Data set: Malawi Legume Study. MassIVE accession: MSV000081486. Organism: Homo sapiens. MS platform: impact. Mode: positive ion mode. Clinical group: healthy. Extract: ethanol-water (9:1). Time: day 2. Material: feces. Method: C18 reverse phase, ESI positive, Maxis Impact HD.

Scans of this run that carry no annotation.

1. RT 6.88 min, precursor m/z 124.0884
81.0713 | 1
83.0629 | 2
84.0423 | 4
124.0881 | 100

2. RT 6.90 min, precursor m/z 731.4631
124.9995 | 3
173.0850 | 3
177.0864 | 3
184.0729 | 35
185.0784 | 10
201.1658 | 3
225.1152 | 3
244.8010 | 4
294.9500 | 3
331.1835 | 3
337.2730 | 3
370.9492 | 3
389.1500 | 3
411.8242 | 5
417.3481 | 100
418.3481 | 14
419.3384 | 4
420.3599 | 6
449.1391 | 3
475.9975 | 5
510.9869 | 3
536.4940 | 4
544.5362 | 6
545.5135 | 3
589.5166 | 4
612.4225 | 4
710.5635 | 3
729.5529 | 3

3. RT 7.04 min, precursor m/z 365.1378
131.0178 | 3
137.1322 | 5
163.1183 | 5
195.0285 | 5
195.1263 | 5
225.0901 | 4
231.8657 | 3
240.1278 | 3
243.0948 | 3
251.1219 | 4
253.1034 | 3
257.1212 | 3
267.1228 | 6
278.1210 | 3
304.0885 | 3
314.1492 | 5
319.2338 | 4
336.0820 | 3
363.1798 | 4
363.2691 | 5
363.3710 | 5
365.1364 | 100

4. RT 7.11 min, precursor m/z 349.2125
93.0643 | 7
100.1153 | 10
111.1202 | 6
119.0862 | 6
124.0385 | 8
162.0636 | 9
189.0272 | 7
194.9268 | 6
241.1591 | 5
253.0704 | 5
292.0603 | 6
322.0876 | 7
331.9975 | 6
347.1482 | 6
347.3474 | 30
349.2127 | 100

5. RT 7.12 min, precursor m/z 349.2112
94.0714 | 7
95.0936 | 10
127.1406 | 7
164.9312 | 7
179.1063 | 12
181.0760 | 6
210.1322 | 8
326.1667 | 6
347.1472 | 5
347.2499 | 8
347.3437 | 5
349.2114 | 100

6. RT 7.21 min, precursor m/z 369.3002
79.0581 | 6
107.0854 | 7
124.0866 | 6
125.0624 | 6
145.0659 | 9
152.0096 | 11
159.1185 | 6
197.1188 | 10
199.0709 | 6
209.0776 | 13
211.7848 | 5
222.2321 | 8
230.0852 | 8
294.1400 | 8
295.1732 | 8
331.1847 | 9
331.3167 | 10
335.2961 | 10
351.3782 | 5
367.1646 | 5
367.2538 | 7
369.2972 | 100

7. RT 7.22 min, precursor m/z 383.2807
80.9460 | 8
83.0693 | 5
85.0987 | 9
109.0999 | 7
129.1489 | 13
136.1130 | 8
157.0791 | 8
173.0285 | 13
177.8210 | 7
189.1656 | 7
209.0840 | 6
247.2377 | 11
249.1028 | 8
257.1031 | 7
271.1324 | 6
282.2699 | 5
321.1628 | 8
342.2656 | 9
350.1427 | 6
356.1989 | 13
366.3774 | 6
368.2498 | 6
381.1219 | 7
383.2837 | 100

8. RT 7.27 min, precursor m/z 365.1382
128.0721 | 6
135.0039 | 3
149.1344 | 5
151.0613 | 5
174.9839 | 4
189.1620 | 5
224.1219 | 3
229.2667 | 6
249.2632 | 4
326.2264 | 4
337.1982 | 4
347.7018 | 3
363.0622 | 4
363.1292 | 4
363.2218 | 4
365.1383 | 100

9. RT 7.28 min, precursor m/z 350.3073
95.0858 | 10
105.0471 | 5
140.0344 | 7
151.0968 | 8
184.0741 | 11
203.0757 | 4
207.0574 | 5
279.2310 | 7
291.1208 | 6
333.3052 | 5
343.1355 | 5
343.2110 | 5
350.3065 | 100

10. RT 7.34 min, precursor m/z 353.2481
81.0833 | 6
83.0907 | 15
106.1001 | 8
107.9657 | 6
125.0676 | 8
133.0874 | 7
145.1132 | 7
147.0849 | 9
183.0471 | 5
184.9719 | 8
214.1488 | 7
223.0925 | 8
241.0892 | 5
267.1106 | 7
271.2622 | 7
279.1917 | 5
291.1970 | 5
298.2747 | 7
323.1945 | 7
331.2733 | 9
331.3025 | 23
332.3052 | 7
351.2333 | 33
351.3102 | 5
353.2446 | 100

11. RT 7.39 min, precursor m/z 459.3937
96.9208 | 6
128.9560 | 5
162.0184 | 4
173.1259 | 4
189.1115 | 4
204.1391 | 7
219.1011 | 4
221.1642 | 18
226.9641 | 5
239.9771 | 4
241.1971 | 3
297.7947 | 4
337.1050 | 3
340.9781 | 3
387.2003 | 5
399.3009 | 4
420.1850 | 8
440.3133 | 5
457.2024 | 4
457.2929 | 5
457.3667 | 8
459.3980 | 100

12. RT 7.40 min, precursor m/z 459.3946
84.0833 | 10
90.9782 | 6
98.9219 | 4
107.0886 | 7
118.9871 | 5
137.0592 | 6
138.1344 | 4
162.0235 | 4
164.0153 | 4
185.0615 | 4
195.1039 | 4
221.1609 | 17
261.1143 | 6
268.9745 | 5
314.2520 | 5
317.0726 | 6
324.3408 | 6
333.2369 | 4
338.1124 | 4
341.3599 | 7
345.1195 | 5
402.2608 | 6
412.7632 | 6
417.8174 | 7
443.3515 | 9
457.2838 | 7
457.3704 | 5
459.3993 | 100

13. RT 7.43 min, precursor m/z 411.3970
86.0982 | 10
95.0871 | 4
101.0690 | 5
128.1059 | 16
129.0794 | 4
129.1092 | 5
132.9882 | 5
135.1165 | 5
137.0586 | 3
145.1134 | 4
145.1357 | 66
169.0429 | 4
184.0766 | 4
264.2695 | 39
265.2727 | 15
267.2669 | 3
282.2838 | 6
301.1197 | 3
309.2152 | 4
337.1827 | 4
346.1645 | 5
349.2087 | 5
351.2222 | 4
376.3467 | 4
394.3617 | 14
403.7288 | 4
409.3642 | 4
411.3992 | 100

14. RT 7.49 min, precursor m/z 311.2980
81.0678 | 5
83.0873 | 10
97.0476 | 3
107.0868 | 5
115.0760 | 5
135.1195 | 4
143.0768 | 3
167.0384 | 4
169.1570 | 4
175.1142 | 5
219.2101 | 4
228.1124 | 3
229.0366 | 3
230.0833 | 4
242.8511 | 4
247.2379 | 9
253.2096 | 4
265.2642 | 3
266.2534 | 3
270.2820 | 100
271.2874 | 28
272.1353 | 3
309.1629 | 8

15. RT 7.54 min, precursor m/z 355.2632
75.0246 | 8
77.0005 | 7
86.0943 | 8
90.0541 | 6
93.0723 | 6
106.0753 | 5
113.0227 | 10
126.0860 | 9
135.1222 | 9
161.1008 | 5
180.1181 | 9
203.1935 | 9
233.0722 | 7
239.1266 | 6
245.1173 | 5
252.2881 | 5
259.1378 | 6
295.1203 | 9
296.0766 | 5
313.1134 | 5
313.3008 | 18
331.3058 | 18
337.2788 | 6
339.0448 | 6
339.1289 | 6
340.3245 | 7
353.1744 | 9
355.2649 | 100

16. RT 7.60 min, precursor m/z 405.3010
121.1023 | 8
135.0789 | 6
137.0544 | 8
186.8670 | 6
231.0995 | 10
233.0884 | 7
235.1425 | 5
242.0564 | 6
243.0056 | 6
269.0048 | 6
278.2901 | 6
301.1798 | 6
313.2034 | 5
337.1167 | 19
339.2200 | 10
343.1708 | 7
343.7187 | 8
345.1485 | 5
345.3283 | 7
349.1619 | 5
360.3277 | 35
361.3433 | 7
362.1931 | 6
362.3350 | 5
387.2328 | 6
391.2916 | 6
400.6698 | 6
405.3034 | 100

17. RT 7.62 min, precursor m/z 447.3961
78.0184 | 5
109.0676 | 3
115.0999 | 4
126.0231 | 5
135.9702 | 5
136.0736 | 5
143.0906 | 7
156.0087 | 4
190.9768 | 8
194.0930 | 7
205.0940 | 5
237.1501 | 5
278.1094 | 4
283.1511 | 4
287.1320 | 5
331.9526 | 4
337.1969 | 3
342.2304 | 6
349.1808 | 4
389.2450 | 6
402.2923 | 5
405.2218 | 4
422.1916 | 3
428.3001 | 4
431.3623 | 4
445.2318 | 15
445.3402 | 9
447.3915 | 100

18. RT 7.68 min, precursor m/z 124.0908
83.0627 | 3
122.0824 | 1
124.0882 | 100

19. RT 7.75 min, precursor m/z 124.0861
83.0598 | 3
124.0879 | 100

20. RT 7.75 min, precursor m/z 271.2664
82.9470 | 50
97.0675 | 72
148.0962 | 40
152.0824 | 55
165.1304 | 52
230.1501 | 100
231.1268 | 47
232.9995 | 72
235.0514 | 52
238.8488 | 52
254.1862 | 65

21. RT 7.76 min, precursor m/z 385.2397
84.0846 | 13
97.1011 | 11
98.1055 | 6
101.0722 | 6
119.0862 | 9
123.0437 | 9
140.0649 | 6
156.0548 | 10
167.0099 | 9
184.8950 | 9
221.0871 | 6
234.1841 | 9
237.1031 | 7
273.0269 | 9
291.8589 | 7
294.2945 | 8
295.1732 | 6
296.2980 | 8
325.1069 | 7
328.2021 | 7
338.2853 | 6
339.3684 | 15
350.3602 | 6
368.1052 | 6
383.1382 | 6
383.2390 | 6
383.2805 | 13
385.2406 | 100

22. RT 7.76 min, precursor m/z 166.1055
81.0402 | 6
84.0471 | 3
120.0833 | 3
124.0888 | 100
125.0719 | 12
125.0940 | 3
135.0638 | 4
135.9715 | 5
148.0895 | 5
150.1052 | 4

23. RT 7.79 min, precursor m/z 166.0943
83.0657 | 5
85.0390 | 5
107.0640 | 5
108.9928 | 4
120.0813 | 5
124.0621 | 3
124.0880 | 100
125.0751 | 6
125.9083 | 3
126.0681 | 5
137.0856 | 4
148.0927 | 5
149.0786 | 5
149.0961 | 5
151.0103 | 4

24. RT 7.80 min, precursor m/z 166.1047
83.0570 | 5
97.1189 | 3
107.0641 | 4
124.0567 | 4
124.0880 | 100
125.0751 | 14
126.0689 | 4
126.1105 | 2
134.0632 | 4
148.0841 | 5
150.0692 | 4
162.0082 | 3
163.0375 | 4

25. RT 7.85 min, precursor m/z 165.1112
81.0418 | 11
124.0885 | 100
124.1112 | 22
125.0720 | 56
147.0952 | 14
148.0921 | 28

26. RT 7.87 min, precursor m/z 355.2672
86.9748 | 9
95.0169 | 13
109.1002 | 6
117.0737 | 6
119.0870 | 6
130.1604 | 5
133.1076 | 8
144.0890 | 5
147.1191 | 9
181.1211 | 8
184.0733 | 7
204.1496 | 9
211.0469 | 7
211.1510 | 6
213.1613 | 8
219.0577 | 6
225.1672 | 9
227.1477 | 6
228.1565 | 8
230.1503 | 6
254.2121 | 6
295.1274 | 6
326.1400 | 8
331.3094 | 12
353.2006 | 11
353.3015 | 6
353.3706 | 7
355.2685 | 100

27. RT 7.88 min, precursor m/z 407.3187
97.0594 | 8
113.0950 | 9
126.0660 | 5
127.1157 | 8
146.1047 | 7
163.1536 | 6
169.0905 | 5
179.0928 | 5
186.1109 | 9
207.0195 | 6
212.9604 | 8
215.1374 | 6
222.9841 | 9
223.1854 | 6
227.0528 | 7
238.9149 | 12
306.0504 | 7
309.1150 | 5
318.3130 | 8
365.1178 | 6
373.2638 | 12
389.1263 | 6
404.3672 | 5
405.1434 | 10
405.2025 | 9
407.3184 | 100

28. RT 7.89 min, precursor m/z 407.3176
90.9761 | 3
109.1001 | 7
161.0975 | 7
164.1022 | 5
175.1429 | 4
177.9985 | 5
183.0492 | 5
216.9249 | 4
217.1760 | 4
223.1350 | 5
234.1234 | 6
263.0673 | 4
266.2536 | 5
266.9966 | 4
289.1609 | 3
337.1010 | 4
339.2767 | 5
350.1143 | 5
355.2357 | 6
359.2249 | 4
360.3262 | 6
362.9945 | 6
389.3467 | 4
392.1671 | 6
404.9770 | 3
405.0089 | 4
405.2266 | 6
407.3170 | 100

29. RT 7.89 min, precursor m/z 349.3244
90.9793 | 8
123.0407 | 8
145.1055 | 6
156.1729 | 5
168.0258 | 6
172.0874 | 9
211.0433 | 6
234.2076 | 6
240.1251 | 6
244.8521 | 7
250.1720 | 5
254.0698 | 8
261.1163 | 8
289.1071 | 9
298.1183 | 8
324.1985 | 5
333.3091 | 13
347.1280 | 7
347.3487 | 6
349.3241 | 100

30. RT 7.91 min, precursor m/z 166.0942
93.0481 | 5
96.0809 | 4
107.0599 | 10
108.0640 | 7
121.9753 | 4
123.0907 | 5
124.0896 | 100
125.0734 | 12
139.0907 | 5
143.9635 | 3
148.0884 | 10
149.0679 | 3

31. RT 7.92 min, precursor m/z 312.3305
88.0768 | 11
123.0423 | 3
149.0597 | 9
149.1022 | 3
163.0635 | 4
169.0594 | 4
172.0896 | 4
178.0970 | 3
181.0866 | 6
184.8961 | 5
201.9957 | 5
202.1021 | 3
208.2060 | 4
251.1235 | 3
254.1117 | 3
265.2538 | 3
270.2795 | 19
271.2501 | 3
310.3132 | 4
312.3304 | 100

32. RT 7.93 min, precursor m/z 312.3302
82.9476 | 2
88.0769 | 12
123.0958 | 3
149.0633 | 16
151.1408 | 4
171.1615 | 2
173.0855 | 2
177.0871 | 2
177.1666 | 2
181.0818 | 3
183.0656 | 3
184.8872 | 3
192.0745 | 2
225.1009 | 2
251.1309 | 5
252.1054 | 2
254.0925 | 2
258.1645 | 3
267.2260 | 2
269.2871 | 2
270.2790 | 1
271.1565 | 2
271.2892 | 3
307.8720 | 3
312.3298 | 100

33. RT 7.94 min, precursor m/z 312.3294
81.0728 | 4
88.0791 | 4
90.0785 | 4
107.0592 | 5
111.1192 | 6
125.1360 | 5
136.0848 | 4
139.1494 | 7
148.0823 | 5
149.0596 | 11
151.1552 | 4
165.0680 | 4
182.0963 | 5
188.0892 | 4
195.0992 | 4
209.1946 | 5
232.1712 | 4
239.1359 | 4
241.1553 | 4
254.1458 | 3
269.2873 | 6
270.2789 | 13
271.0914 | 4
286.1416 | 4
310.1437 | 4
310.3038 | 4
310.3451 | 5
312.3290 | 100

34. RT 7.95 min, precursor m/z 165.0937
81.0434 | 12
107.0645 | 10
118.9671 | 6
124.0468 | 13
124.0894 | 100
126.0767 | 9
136.0879 | 10
141.0636 | 5
148.0915 | 10
149.0726 | 6
165.0901 | 27

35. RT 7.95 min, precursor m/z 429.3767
98.0984 | 9
114.0492 | 8
125.0928 | 7
137.0567 | 8
152.0070 | 6
157.0989 | 9
158.9601 | 9
165.0943 | 100
166.0839 | 15
168.1050 | 6
174.0551 | 7
179.1078 | 8
226.9281 | 8
226.9508 | 20
235.0550 | 6
237.1116 | 6
240.1186 | 9
294.1906 | 6
327.2339 | 7
348.9862 | 7
354.3125 | 7
364.1426 | 6
369.3020 | 6
372.0921 | 6
412.3272 | 7
427.2401 | 7
427.3085 | 28
427.3591 | 9

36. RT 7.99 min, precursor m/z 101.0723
83.0860 | 5
98.0092 | 13
101.0708 | 100

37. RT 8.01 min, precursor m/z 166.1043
81.0459 | 5
83.0634 | 6
84.0474 | 3
84.9611 | 3
122.0823 | 3
124.0486 | 3
124.0891 | 100
125.0880 | 5
127.0952 | 3
148.0862 | 6
149.0727 | 2
152.0146 | 3

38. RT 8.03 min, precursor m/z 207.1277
80.9502 | 8
85.0668 | 6
119.0877 | 8
124.0893 | 12
148.0556 | 9
148.0880 | 20
149.0712 | 11
150.0685 | 15
161.1017 | 13
165.1151 | 47
166.0963 | 8
178.0514 | 9
179.1159 | 6
190.9726 | 9
207.1271 | 100

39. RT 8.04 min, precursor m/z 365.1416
90.9788 | 9
119.0501 | 5
139.0408 | 6
158.0887 | 4
158.9534 | 4
158.9734 | 4
196.1307 | 3
205.0870 | 3
220.1122 | 3
226.9527 | 6
241.1243 | 4
247.1265 | 3
249.0989 | 3
274.0085 | 4
277.1436 | 3
277.1865 | 4
292.9617 | 3
305.1657 | 3
328.2481 | 3
334.2996 | 3
363.1432 | 5
363.2590 | 5
363.3020 | 3
365.1400 | 100

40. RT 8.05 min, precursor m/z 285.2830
79.0516 | 7
80.9483 | 10
82.9436 | 6
84.0552 | 10
85.1031 | 13
90.0647 | 6
103.0793 | 8
111.0876 | 10
121.1067 | 8
127.0722 | 10
130.0947 | 7
141.1643 | 8
143.1047 | 8
168.1493 | 7
173.1458 | 10
185.0839 | 9
227.0250 | 8
227.1198 | 9
230.2158 | 7
233.8974 | 8
238.8721 | 6
243.2335 | 8
245.0671 | 6
254.1475 | 11
265.2685 | 12
270.2797 | 6
283.2841 | 10
285.2792 | 100

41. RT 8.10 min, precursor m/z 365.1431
99.0815 | 3
125.0604 | 3
133.1032 | 3
158.9647 | 6
161.1341 | 4
162.0195 | 5
162.9075 | 3
201.1752 | 5
226.9166 | 2
269.1102 | 3
279.2133 | 3
289.2677 | 3
289.8950 | 2
290.9159 | 3
295.1772 | 5
319.3102 | 2
320.8688 | 3
346.2833 | 3
347.1901 | 3
347.3284 | 3
363.1151 | 3
363.1722 | 5
365.1412 | 100

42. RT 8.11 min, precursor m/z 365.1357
90.9775 | 5
123.0381 | 5
171.0006 | 4
188.0755 | 4
218.9203 | 5
221.1582 | 3
224.1788 | 5
226.9184 | 3
226.9655 | 10
237.1102 | 4
243.1008 | 3
244.1000 | 4
252.8711 | 4
287.1581 | 4
293.1340 | 3
307.1326 | 4
307.2021 | 5
347.3290 | 5
355.3510 | 4
363.1879 | 5
363.2262 | 5
363.2655 | 4
365.1399 | 100

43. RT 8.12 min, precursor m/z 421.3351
81.0725 | 2
124.0748 | 2
147.0708 | 3
157.0843 | 2
170.1175 | 2
184.8907 | 2
204.1825 | 2
205.1205 | 2
235.1734 | 2
252.2669 | 2
255.1392 | 2
256.1117 | 2
269.0316 | 2
305.2439 | 6
306.2330 | 2
322.1488 | 3
323.2666 | 2
337.1714 | 2
345.1726 | 2
350.9704 | 2
365.3207 | 2
365.3891 | 2
402.3642 | 2
403.3821 | 2
419.1625 | 2
419.2507 | 2
419.4122 | 2
421.3351 | 100

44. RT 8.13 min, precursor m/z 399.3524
81.0686 | 9
83.0867 | 9
97.1051 | 6
98.1040 | 9
111.1118 | 8
117.0937 | 42
121.1022 | 10
123.1222 | 7
125.1022 | 7
125.1357 | 6
135.1046 | 10
143.1123 | 9
149.1369 | 7
163.1309 | 6
167.1458 | 14
181.1627 | 7
195.1037 | 8
199.1736 | 7
247.2475 | 24
248.2467 | 7
255.1281 | 7
265.2550 | 100
266.2639 | 17
283.2619 | 21
363.3373 | 21
364.3434 | 8
381.3400 | 11
397.3511 | 9

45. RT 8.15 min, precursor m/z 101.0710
74.9392 | 5
83.0873 | 10
90.9469 | 4
101.0728 | 100

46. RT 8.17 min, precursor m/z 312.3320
80.9497 | 5
107.9514 | 8
117.0720 | 6
144.9485 | 5
149.0601 | 17
182.1161 | 5
194.0900 | 8
227.0942 | 6
228.0411 | 7
230.1430 | 8
246.0018 | 9
252.8790 | 5
264.9464 | 6
270.2883 | 37
271.2824 | 5
293.2913 | 6
295.1215 | 7
312.3319 | 100

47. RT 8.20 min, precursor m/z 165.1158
107.0607 | 17
123.0962 | 4
124.0889 | 100
125.0747 | 10
141.0738 | 5
148.0954 | 5
149.0727 | 7
165.1147 | 71

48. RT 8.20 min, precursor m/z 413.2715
80.9506 | 9
109.1000 | 6
115.9689 | 8
122.0566 | 8
123.0486 | 6
161.1338 | 6
169.0791 | 6
182.9698 | 6
216.9045 | 6
216.9214 | 8
221.1237 | 6
326.2122 | 6
355.1873 | 9
367.3101 | 7
411.1971 | 11
411.3401 | 12
413.2689 | 100

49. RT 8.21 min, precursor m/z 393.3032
80.9482 | 4
113.1368 | 8
115.0764 | 8
122.0243 | 5
124.0827 | 7
142.1655 | 6
149.0254 | 100
150.0288 | 13
158.9585 | 5
167.0321 | 16
167.9925 | 5
168.0370 | 17
172.0968 | 4
184.8907 | 4
185.1068 | 6
195.1230 | 7
221.9870 | 6
234.0327 | 4
235.9088 | 6
280.1695 | 7
313.1898 | 4
323.0509 | 8
333.1422 | 4
336.1895 | 6
336.3211 | 8
346.7705 | 4
391.2211 | 5
393.3027 | 54

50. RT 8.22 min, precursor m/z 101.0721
83.0782 | 16
98.0132 | 5
101.0727 | 100

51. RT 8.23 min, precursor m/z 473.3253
79.9196 | 4
80.9475 | 4
82.9463 | 4
112.0471 | 4
184.8913 | 4
203.2031 | 6
232.1749 | 4
235.9705 | 4
249.0222 | 4
249.0678 | 37
250.0820 | 12
255.1242 | 4
269.1909 | 4
271.0826 | 4
279.9944 | 4
305.1377 | 31
305.3159 | 5
306.1259 | 10
339.1648 | 4
355.1927 | 5
361.2004 | 100
362.2054 | 27
415.2758 | 4
417.2616 | 36
418.2687 | 10
419.2829 | 5
471.3382 | 13
473.3216 | 75
